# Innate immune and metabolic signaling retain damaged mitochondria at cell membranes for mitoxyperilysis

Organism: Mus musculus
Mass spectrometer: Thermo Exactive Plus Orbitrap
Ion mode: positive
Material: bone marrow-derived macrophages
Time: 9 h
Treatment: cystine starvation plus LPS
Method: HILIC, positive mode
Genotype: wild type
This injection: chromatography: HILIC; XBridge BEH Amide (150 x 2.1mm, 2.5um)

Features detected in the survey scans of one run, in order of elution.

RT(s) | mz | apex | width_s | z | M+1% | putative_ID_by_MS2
7 | 150.0853 | 3.5e6 | 313 | - | - |
9 | 269.2465 | 3.4e6 | 311 | - | - |
14 | 144.9818 | 6.8e6 | 11 | 1 | 4 |
30 | 125.0825 | 1.3e7 | 9 | - | - |
32 | 297.2776 | 1.2e7 | 315 | - | - |
48 | 125.0826 | 1.2e7 | 9 | 1 | 2 |
63 | 60.0445 | 9.3e6 | 315 | - | - |
63 | 124.0763 | 2.7e6 | 9 | - | - |
104 | 125.0820 | 1.3e7 | 56 | - | - |
115 | 125.0825 | 9.8e6 | 9 | - | - |
149 | 190.1083 | 3.5e6 | 299 | - | - |
153 | 85.0758 | 6.0e6 | 182 | 1 | 4 |
162 | 107.0602 | 9.6e6 | 272 | - | - |
194 | 125.0826 | 1.1e7 | 9 | - | - |
200 | 125.0820 | 1.3e7 | 38 | - | - |
200 | 101.0708 | 9.6e6 | 299 | - | - | C4H9N2O+
212 | 684.1996 | 5.0e6 | 13 | 1 | 59 |
214 | 610.1814 | 2.4e7 | 16 | 1 | 51 |
216 | 663.4513 | 1.1e7 | 11 | 1 | 42 |
234 | 430.2422 | 2.0e7 | 9 | 1 | 21 | C21H36NO8+
234 | 312.3249 | 5.1e6 | 9 | 1 | 25 |
234 | 308.2056 | 4.8e6 | 9 | - | - | C14H30NO6+
234 | 323.1265 | 4.4e6 | 9 | - | - | Pyranocoumarin, C20H18O4 [M+H]+
237 | 294.1900 | 3.7e6 | 9 | - | - |
241 | 326.3405 | 3.1e6 | 7 | - | - |
243 | 298.3093 | 5.7e6 | 9 | - | - |
246 | 112.0867 | 9.8e6 | 106 | 1 | 4 |
246 | 126.1023 | 5.2e6 | 196 | 1 | 7 | C6H12N3+
246 | 368.2629 | 3.9e6 | 9 | - | - |
246 | 87.0915 | 3.4e6 | 27 | - | - |
246 | 153.1132 | 3.0e6 | 77 | - | - |
248 | 293.1948 | 2.4e7 | 9 | 1 | 15 | C14H29O6+
248 | 203.1386 | 8.2e6 | 9 | - | - |
248 | 310.2212 | 5.9e6 | 9 | - | - | C14H32NO6+
252 | 101.0595 | 6.2e6 | 11 | 1 | 5 |
252 | 235.1532 | 5.8e6 | 9 | - | - | C11H23O5+
255 | 221.1377 | 2.9e6 | 18 | 1 | 13 |
259 | 279.1791 | 1.3e7 | 16 | 1 | 14 | C13H27O6+
259 | 393.2845 | 8.3e6 | 9 | 1 | 19 |
259 | 296.2056 | 5.2e6 | 16 | 1 | 15 |
259 | 376.2579 | 4.6e6 | 9 | - | - |
259 | 324.2368 | 3.4e6 | 9 | - | - |
261 | 172.1328 | 2.6e7 | 9 | 1 | 9 | C9H17NO2 [M+H]+
261 | 309.1109 | 2.5e7 | 27 | 1 | 19 | C19H17O4+
261 | 265.1636 | 4.0e6 | 18 | 1 | 11 |
261 | 74.0599 | 3.1e6 | 11 | - | - |
264 | 249.1688 | 9.3e6 | 9 | - | - | C12H25O5+
264 | 115.0752 | 3.1e6 | 20 | - | - |
266 | 154.1223 | 4.4e6 | 9 | - | - |
266 | 231.1583 | 3.8e6 | 9 | - | - |
268 | 125.0826 | 1.0e7 | 9 | 1 | 2 |
273 | 191.1273 | 7.2e6 | 9 | - | - |
273 | 109.1010 | 4.0e6 | 11 | - | - |
275 | 125.0819 | 1.2e7 | 47 | 1 | 2 |
279 | 235.1532 | 3.8e6 | 9 | - | - |
286 | 185.1281 | 3.8e7 | 9 | 1 | 10 |
286 | 127.0863 | 1.8e7 | 9 | - | - |
286 | 430.2421 | 1.2e7 | 22 | 1 | 22 | C21H36NO8+
286 | 187.1438 | 9.8e6 | 9 | - | - |
286 | 171.1488 | 9.4e6 | 9 | 1 | 10 | C9H19N2O+
286 | 140.1068 | 4.0e6 | 9 | - | - |
293 | 251.1845 | 7.3e7 | 13 | 1 | 13 |
293 | 309.2260 | 4.2e7 | 9 | 1 | 17 | C15H33O6+
293 | 151.0976 | 6.6e6 | 61 | - | - | C7H11N4+
293 | 117.0908 | 4.7e6 | 11 | - | - |
293 | 326.2524 | 4.7e6 | 9 | 1 | 13 |
293 | 175.1326 | 3.7e6 | 11 | 1 | 10 |
302 | 415.2101 | 6.8e7 | 11 | 1 | 25 |
302 | 432.2366 | 3.3e7 | 11 | 1 | 26 |
302 | 119.0854 | 8.0e6 | 11 | 1 | 9 |
302 | 413.1945 | 4.5e6 | 9 | 1 | 28 |
302 | 846.4376 | 4.4e6 | 11 | 1 | 52 |
302 | 473.2634 | 3.6e6 | 9 | 1 | 31 |
302 | 281.1373 | 3.5e6 | 11 | 1 | 18 |
306 | 199.1437 | 2.2e7 | 9 | 1 | 10 | C10H19N2O2+
306 | 185.1645 | 6.3e6 | 11 | 1 | 8 | C10H21N2O+
306 | 109.1010 | 2.7e6 | 20 | 1 | 12 |
311 | 213.1592 | 4.2e6 | 9 | - | - |
313 | 237.1690 | 7.4e7 | 9 | - | - | C11H25O5+
313 | 295.2104 | 3.3e7 | 9 | 1 | 14 | C14H31O6+
313 | 111.1167 | 2.3e7 | 9 | - | - | C8H15+
313 | 69.0699 | 6.3e6 | 9 | - | - |
313 | 161.1170 | 4.8e6 | 11 | - | - |
313 | 87.0803 | 2.7e6 | 7 | - | - |
315 | 187.1439 | 1.9e8 | 7 | - | - |
315 | 193.1433 | 1.1e8 | 9 | - | - | C9H21O4+
315 | 223.1536 | 3.1e7 | 7 | - | - |
315 | 117.0909 | 2.7e7 | 9 | - | - | C6H13O2+
315 | 179.1276 | 1.6e7 | 7 | - | - |
315 | 144.9820 | 1.5e7 | 9 | - | - |
315 | 103.0752 | 8.4e6 | 9 | - | - |
315 | 185.1283 | 8.3e6 | 9 | - | - |
315 | 255.1584 | 7.2e6 | 7 | - | - |
315 | 146.9802 | 6.0e6 | 9 | - | - |
315 | 127.0865 | 5.6e6 | 9 | - | - |
315 | 97.0647 | 5.6e6 | 9 | - | - |
315 | 128.1069 | 5.0e6 | 7 | - | - |
315 | 121.1010 | 4.6e6 | 9 | - | - |
315 | 251.1272 | 4.3e6 | 11 | - | - |
315 | 99.0439 | 4.0e6 | 9 | - | - |
315 | 115.0752 | 4.0e6 | 9 | - | - |
315 | 88.0756 | 3.6e6 | 9 | - | - |
315 | 137.0960 | 3.3e6 | 9 | - | - |
315 | 111.0803 | 3.2e6 | 9 | - | - |
315 | 101.0596 | 3.0e6 | 9 | - | - |
315 | 155.1064 | 3.0e6 | 7 | - | - |
315 | 141.0908 | 2.9e6 | 9 | - | - |
315 | 195.1377 | 2.8e6 | 9 | - | - |
315 | 99.0803 | 2.8e6 | 9 | - | - |
315 | 139.1116 | 2.7e6 | 9 | - | - |
315 | 123.1166 | 2.7e6 | 9 | - | - |
318 | 114.0912 | 2.2e9 | 9 | - | - | C6H12NO+
318 | 201.1595 | 1.8e8 | 9 | 1 | 10 | C10H21N2O2+
318 | 154.1224 | 6.6e7 | 9 | - | - | C9H16NO+
318 | 215.1750 | 5.6e7 | 9 | 1 | 12 | C11H23N2O2+
318 | 297.1323 | 4.1e7 | 9 | 1 | 15 | C15H21O6+
318 | 169.1333 | 1.8e7 | 11 | - | - | C9H17N2O+
318 | 431.2052 | 1.7e7 | 9 | 1 | 29 |
318 | 448.2318 | 1.6e7 | 9 | - | - |
318 | 300.1992 | 1.6e7 | 9 | 1 | 11 |
318 | 429.1896 | 1.1e7 | 9 | - | - |
318 | 133.0646 | 1.1e7 | 9 | 1 | 8 |
318 | 115.0882 | 8.2e6 | 9 | - | - |
318 | 599.3889 | 8.0e6 | 7 | 1 | 32 |
318 | 118.0649 | 7.4e6 | 9 | - | - |
318 | 209.1380 | 6.2e6 | 9 | - | - |
318 | 165.1121 | 6.1e6 | 9 | - | - |
318 | 143.1178 | 6.1e6 | 9 | - | - |
318 | 474.2682 | 4.4e6 | 11 | - | - |
318 | 413.1947 | 3.4e6 | 9 | - | - |
320 | 316.2108 | 1.4e8 | 11 | 1 | 18 |
320 | 195.1225 | 7.8e7 | 7 | - | - |
320 | 133.0858 | 5.5e6 | 7 | - | - |
320 | 183.1490 | 3.5e6 | 11 | - | - |
320 | 177.1121 | 2.8e6 | 13 | - | - |
322 | 239.1483 | 2.8e7 | 7 | - | - |
322 | 627.5324 | 1.3e7 | 12 | 1 | 43 |
322 | 625.5167 | 6.5e6 | 12 | - | - |
322 | 327.2002 | 2.9e6 | 7 | - | - |
322 | 887.5607 | 2.8e6 | 12 | 1 | 53 |
324 | 344.2267 | 1.2e7 | 7 | 1 | 14 | C14H34NO8+
324 | 388.2529 | 7.5e6 | 7 | - | - |
324 | 357.2008 | 6.8e6 | 9 | 1 | 17 |
324 | 119.0854 | 5.7e6 | 18 | 1 | 11 |
324 | 473.2635 | 3.9e6 | 16 | - | - |
324 | 281.1375 | 2.8e6 | 18 | 1 | 12 |
327 | 299.1479 | 7.3e7 | 12 | 1 | 17 | C15H23O6+
327 | 135.0802 | 6.6e7 | 12 | 1 | 10 |
327 | 165.0755 | 5.3e7 | 12 | 1 | 7 |
327 | 151.0963 | 2.5e7 | 12 | 1 | 6 |
327 | 129.0544 | 1.1e7 | 12 | 1 | 7 |
327 | 344.2056 | 9.5e6 | 9 | 1 | 18 |
327 | 147.0650 | 6.7e6 | 9 | - | - | C6H11O4+
327 | 316.1745 | 6.4e6 | 9 | 1 | 16 |
327 | 168.1227 | 4.0e6 | 12 | - | - |
327 | 441.7867 | 3.3e6 | 14 | 2 | 54 |
327 | 432.2791 | 3.3e6 | 9 | 1 | 20 |
331 | 124.0522 | 4.1e6 | 10 | 1 | 6 |
331 | 244.1899 | 3.9e6 | 12 | 1 | 12 | C13H26NO3+
331 | 146.1173 | 2.8e6 | 10 | - | - | C7H16NO2+
334 | 123.0550 | 4.9e8 | 14 | 1 | 7 | C6H7N2O+
334 | 102.0548 | 3.9e6 | 26 | 1 | 4 |
336 | 599.3885 | 5.6e6 | 12 | 1 | 35 |
339 | 300.1975 | 5.0e6 | 14 | 2 | 37 |
339 | 635.3644 | 3.3e6 | 14 | 1 | 34 |
346 | 111.0200 | 3.7e6 | 19 | - | - |
362 | 97.0759 | 4.7e6 | 147 | - | - |
362 | 87.0915 | 3.5e6 | 25 | - | - |
369 | 112.0867 | 1.1e7 | 30 | - | - | C5H10N3+
369 | 126.1023 | 6.0e6 | 37 | 1 | 6 | C6H12N3+
369 | 165.1132 | 4.3e6 | 124 | 1 | 8 |
369 | 153.1132 | 3.6e6 | 34 | 1 | 6 |
369 | 138.1023 | 3.2e6 | 138 | 1 | 8 |
369 | 192.1240 | 2.7e6 | 25 | 1 | 10 |
373 | 125.0826 | 7.1e6 | 9 | - | - |
380 | 151.0976 | 9.8e6 | 25 | - | - | C7H11N4+
380 | 137.0820 | 5.9e6 | 122 | - | - | C6H9N4+
380 | 122.0711 | 5.7e6 | 159 | - | - |
380 | 136.0867 | 5.1e6 | 133 | - | - | C7H10N3+
380 | 178.1084 | 3.4e6 | 25 | 1 | 8 |
391 | 316.2105 | 3.6e7 | 41 | 1 | 17 | C16H30NO5+
401 | 123.0789 | 2.3e8 | 122 | 1 | 6 | C8H11O+
401 | 124.0866 | 1.9e8 | 122 | 1 | 7 |
401 | 82.0524 | 1.5e8 | 122 | 1 | 4 |
401 | 94.0524 | 1.7e7 | 110 | 1 | 5 |
401 | 179.0924 | 1.2e7 | 122 | - | - | C8H11N4O+
401 | 98.0473 | 5.8e6 | 120 | - | - |
401 | 68.0495 | 5.3e6 | 117 | - | - |
401 | 137.0945 | 3.1e6 | 124 | 1 | 7 |
401 | 149.0944 | 2.7e6 | 119 | - | - |
403 | 85.0395 | 1.6e7 | 126 | - | - |
405 | 156.1380 | 2.0e8 | 27 | 1 | 10 |
405 | 81.0446 | 4.5e7 | 131 | - | - |
414 | 67.0291 | 2.3e7 | 115 | - | - |
414 | 112.0629 | 1.1e7 | 113 | 1 | 6 |
414 | 60.0445 | 7.3e6 | 129 | 1 | 5 |
414 | 100.0391 | 6.1e6 | 113 | 1 | 4 |
421 | 149.0819 | 3.3e7 | 115 | - | - |
421 | 84.0555 | 1.6e7 | 106 | - | - | C3H6N3+
421 | 190.1083 | 3.4e6 | 122 | - | - |
